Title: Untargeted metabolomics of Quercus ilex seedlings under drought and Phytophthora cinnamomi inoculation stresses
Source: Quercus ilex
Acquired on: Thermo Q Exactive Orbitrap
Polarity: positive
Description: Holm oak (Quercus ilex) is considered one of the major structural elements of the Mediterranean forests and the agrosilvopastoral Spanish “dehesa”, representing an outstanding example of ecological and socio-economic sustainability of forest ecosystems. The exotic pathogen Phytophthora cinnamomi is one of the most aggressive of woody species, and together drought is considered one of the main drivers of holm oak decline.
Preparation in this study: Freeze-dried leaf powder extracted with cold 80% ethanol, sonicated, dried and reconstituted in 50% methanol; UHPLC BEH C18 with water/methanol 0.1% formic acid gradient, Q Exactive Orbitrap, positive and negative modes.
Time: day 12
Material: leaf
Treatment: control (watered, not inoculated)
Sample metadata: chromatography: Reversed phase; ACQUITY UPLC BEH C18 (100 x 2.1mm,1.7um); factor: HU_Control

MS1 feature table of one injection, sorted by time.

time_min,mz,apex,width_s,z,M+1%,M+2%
4.15,219.0624,4.3e6,2,1,11,-
4.15,156.1016,2.2e6,2,1,10,-
4.15,381.1149,1.3e6,2,1,18,18
4.15,360.1645,2.7e6,3,1,19,-
4.16,365.1200,2.9e6,2,1,19,-
4.16,123.0438,2.6e6,3,1,7,-
4.16,325.1251,1.8e6,2,1,16,-
4.16,375.1068,1.9e6,4,1,20,-
4.17,340.1961,9.6e6,2,1,14,3
4.17,179.0699,3.0e6,3,1,10,-
4.17,147.0438,6.3e6,3,1,9,-
4.17,295.1383,4.5e6,2,1,16,-
4.17,243.1223,1.4e6,3,1,15,-
4.17,163.0597,1.3e6,5,-,-,-
4.18,331.0841,1.7e6,2,1,15,-
4.18,419.1152,4.6e6,3,1,17,-
4.19,165.0906,3.0e6,3,-,-,-
4.19,425.1199,1.8e6,3,1,19,-
4.19,289.0702,8.6e6,3,1,15,-
4.19,385.2802,6.7e6,3,1,19,-
4.19,483.1464,1.8e6,4,1,22,-
4.19,411.0954,1.7e6,3,1,22,-
4.19,380.0546,1.3e6,3,1,31,-
4.20,365.0990,4.8e6,3,1,17,6
4.20,339.2750,2.1e6,2,1,19,-
4.20,372.1435,8.0e6,4,1,22,3
4.20,601.1306,2.9e6,3,1,33,8
4.22,405.1362,3.3e6,3,1,19,-
4.22,325.0468,2.6e6,3,1,20,32
4.22,425.0835,1.4e6,3,1,25,-
4.23,346.1279,1.4e6,3,1,29,-
4.24,565.1882,3.3e6,2,1,27,-
4.24,487.2013,3.2e6,3,1,21,-
4.24,163.0750,2.9e6,3,1,11,-
4.24,363.1432,2.4e6,3,1,23,-
4.24,131.0489,1.6e6,3,1,8,-
4.24,504.2279,1.3e6,3,1,21,-
4.24,519.2040,2.3e6,3,1,25,-
4.25,134.9962,4.0e6,16,-,-,-
4.25,237.0729,2.3e6,2,1,10,-
4.25,225.1092,1.7e6,3,-,-,-
4.25,463.1565,1.3e6,2,1,22,-
4.26,449.1622,2.2e6,3,1,18,-
4.26,213.1119,2.1e6,3,1,13,-
4.26,397.1462,1.8e6,2,1,18,40
4.26,386.1592,5.8e6,3,-,-,-
4.26,227.0910,3.2e6,3,1,11,-
4.27,193.0829,3.2e6,3,1,8,-
4.27,171.1014,1.7e6,3,1,12,-
4.27,409.1098,1.6e6,3,1,16,-
4.28,521.1832,4.7e6,3,1,23,-
4.28,411.1255,1.8e6,3,1,18,-
4.28,312.1649,1.2e7,3,1,12,3
4.28,481.1671,2.2e6,3,1,22,-
4.28,295.1383,1.6e6,3,1,11,-
4.28,476.2118,1.3e6,3,1,25,-
4.29,340.1961,3.2e6,3,1,14,-
4.29,171.0986,2.6e6,3,1,7,-
4.29,185.1170,1.2e7,3,1,12,-
4.29,167.1063,3.2e6,3,1,11,-
4.29,391.1568,2.3e6,3,1,16,-
4.30,453.1359,4.4e6,3,1,20,-
4.30,382.2065,2.5e6,3,1,21,-
4.30,305.1015,1.6e6,2,1,17,-
4.30,309.0964,1.4e6,5,1,19,-
4.30,209.0807,1.3e6,8,1,12,-
4.30,199.0598,4.3e6,2,1,9,-
4.30,439.1225,3.4e6,2,1,22,-
4.31,398.2014,5.6e6,4,1,19,-
4.31,349.1487,2.5e6,3,1,16,-
4.31,366.2358,1.4e6,2,1,22,-
4.31,335.1331,3.6e6,4,1,15,-
4.31,145.0856,3.0e6,3,1,9,-
4.31,325.0469,1.6e6,3,1,21,33
4.31,191.0910,1.3e6,3,-,-,-
4.32,403.1568,6.2e6,4,-,-,-
4.32,147.0438,3.0e6,7,1,11,-
4.32,441.1363,1.3e6,3,1,18,-
4.32,565.1882,1.3e6,3,1,33,-
4.33,225.1481,1.7e6,5,1,14,-
4.33,358.2695,1.4e6,2,1,21,-
4.33,271.0596,3.0e6,3,1,16,-
4.33,489.1934,1.5e6,3,1,25,-
4.33,389.1776,1.4e6,8,1,20,-
4.33,451.1227,1.4e6,3,1,23,-
4.34,471.0187,4.4e6,3,1,23,5
4.34,473.1046,2.9e6,3,1,25,-
4.34,199.0963,1.7e6,3,1,10,-
4.34,339.1658,1.6e6,2,1,15,-
4.35,406.1102,5.4e6,3,1,18,-
4.35,209.1144,3.0e6,6,1,11,-
4.35,405.1360,1.4e6,3,1,22,-
4.35,222.0758,8.2e6,3,1,11,-
4.35,457.1908,4.4e6,2,1,22,-
4.35,474.2174,3.7e6,3,1,21,-
4.35,439.1803,1.8e6,2,1,23,-
4.37,511.1778,4.5e6,2,1,28,5
4.37,506.2225,1.7e6,2,1,22,-
4.37,449.1622,7.3e6,4,1,19,4
4.37,193.1221,3.7e6,3,1,11,-
4.37,223.1325,2.9e6,3,1,13,-
4.37,205.1220,2.7e6,3,1,15,-
4.37,344.2274,2.2e6,3,1,13,-
4.37,193.0858,1.9e6,3,1,14,-
4.38,342.1754,8.1e6,3,1,13,3
4.38,203.0675,4.5e6,2,1,11,-
4.38,127.0751,4.1e6,3,1,7,-
4.38,349.1828,3.5e6,3,1,17,-
4.38,351.1409,2.7e6,3,1,19,-
4.38,346.1855,2.4e6,3,1,16,-
4.38,163.0962,2.3e6,2,-,-,-
4.38,117.0908,2.2e6,3,-,-,-
4.38,227.1248,1.7e6,2,-,-,-
4.38,107.0489,1.7e6,3,-,-,-
4.38,339.1070,1.6e6,3,1,20,-
4.38,327.2009,1.4e6,3,1,18,-
4.38,187.1325,1.3e6,5,-,-,-
4.38,171.0986,1.3e6,2,-,-,-
4.38,123.0438,9.8e6,3,1,7,-
4.38,163.0750,5.1e6,3,1,11,-
4.38,209.1533,4.6e6,3,1,14,-
4.38,201.0519,2.4e6,3,1,10,-
4.38,370.2065,2.0e6,3,-,-,-
4.38,179.0699,1.9e6,6,1,11,-
4.38,198.1122,1.6e6,3,1,10,-
4.38,429.2088,1.5e6,2,1,26,-
4.39,153.0543,9.5e6,3,1,8,-
4.39,275.0910,8.8e6,2,1,16,-
4.39,437.1435,3.0e6,2,1,22,-
4.39,273.1328,1.5e6,3,-,-,-
4.39,436.2170,4.6e6,3,1,21,-
4.39,165.0907,4.2e6,3,1,11,-
4.40,470.3692,2.9e6,2,1,25,-
4.40,183.1013,1.6e6,6,1,10,-
4.41,521.1832,7.3e6,3,1,20,4
4.41,223.0937,6.5e6,4,1,10,-
4.41,249.0729,5.6e6,2,1,11,-
4.42,169.0856,4.8e6,3,1,10,-
4.42,201.1118,2.7e6,3,1,12,-
4.42,129.0543,3.4e6,14,-,-,-
4.42,322.1732,2.2e6,3,1,16,-
4.42,493.2246,1.9e6,2,1,22,-
4.43,309.1416,1.9e6,3,1,14,-
4.44,153.1271,2.3e6,3,1,11,-
4.44,373.1826,1.6e6,2,-,-,-
4.44,133.0645,1.3e6,6,-,-,-
4.44,329.1201,8.0e6,3,1,14,2
4.44,289.1277,6.6e6,3,1,14,-
4.44,307.1382,6.0e6,3,1,15,-
4.44,370.1701,2.7e6,3,1,10,-
4.44,398.2013,1.7e6,3,1,16,-
4.44,233.0779,1.5e6,3,1,11,-
4.44,403.1569,1.3e6,3,1,15,-
4.45,134.9962,4.0e6,12,-,-,-
4.45,258.1332,2.2e6,3,1,13,-
4.45,175.0750,2.1e6,3,-,-,-
4.45,171.1013,2.7e6,3,1,10,-
4.45,225.1092,2.6e6,3,1,12,-
4.46,147.0438,9.0e6,3,1,10,-
4.46,339.1069,4.6e6,2,1,18,-
4.46,438.1022,2.0e6,2,1,22,-
4.46,361.0891,1.8e6,3,1,20,-
4.46,355.1017,1.5e6,3,1,21,-
4.46,408.1282,2.3e6,2,1,21,-
4.46,293.1467,2.1e6,5,1,16,-
4.46,511.1777,1.5e6,4,1,26,-
4.47,402.2115,5.7e6,3,1,23,3
4.47,177.0907,2.9e6,3,1,11,-
4.47,425.1410,2.3e6,3,1,19,-
4.47,211.0964,1.8e6,5,1,15,-
4.47,209.0806,1.6e6,4,1,12,-
4.47,271.1647,1.5e6,5,1,17,-
4.47,429.2088,1.5e6,2,1,20,-
4.47,249.1117,1.3e6,2,-,-,-
4.47,195.1015,2.8e6,3,1,14,-
4.47,169.0492,2.2e6,3,-,-,-
4.47,227.1248,1.4e6,3,-,-,-
4.48,193.0857,4.7e6,6,1,12,-
4.49,411.1254,3.6e6,3,1,19,-
4.49,515.1864,2.3e6,3,1,26,-
4.50,467.1516,3.4e6,3,1,22,-
4.50,211.1300,1.8e6,3,-,-,-
4.50,495.1826,1.7e6,3,1,23,35
4.50,432.1281,1.4e6,4,1,32,-
4.51,134.9962,4.2e6,4,-,-,-
4.51,325.1388,2.1e6,2,1,16,-
4.51,505.2247,2.0e6,3,-,-,-
4.52,305.0652,8.0e6,3,1,17,-
4.52,489.0995,2.1e6,3,1,24,-
4.52,219.1012,2.3e6,3,1,13,-
4.53,398.2014,3.2e6,2,1,18,-
4.53,249.1117,2.4e6,2,1,14,-
4.53,370.1702,7.4e6,3,-,-,-
4.53,335.1331,4.2e6,3,1,14,4
4.53,145.0857,3.1e6,3,1,8,6
4.53,349.1487,2.7e6,3,1,19,-
4.53,191.0910,1.4e6,3,-,-,-
4.54,189.1270,2.3e6,3,1,14,-
4.54,409.1825,1.9e6,3,1,20,-
4.54,197.1170,2.8e6,3,1,14,-
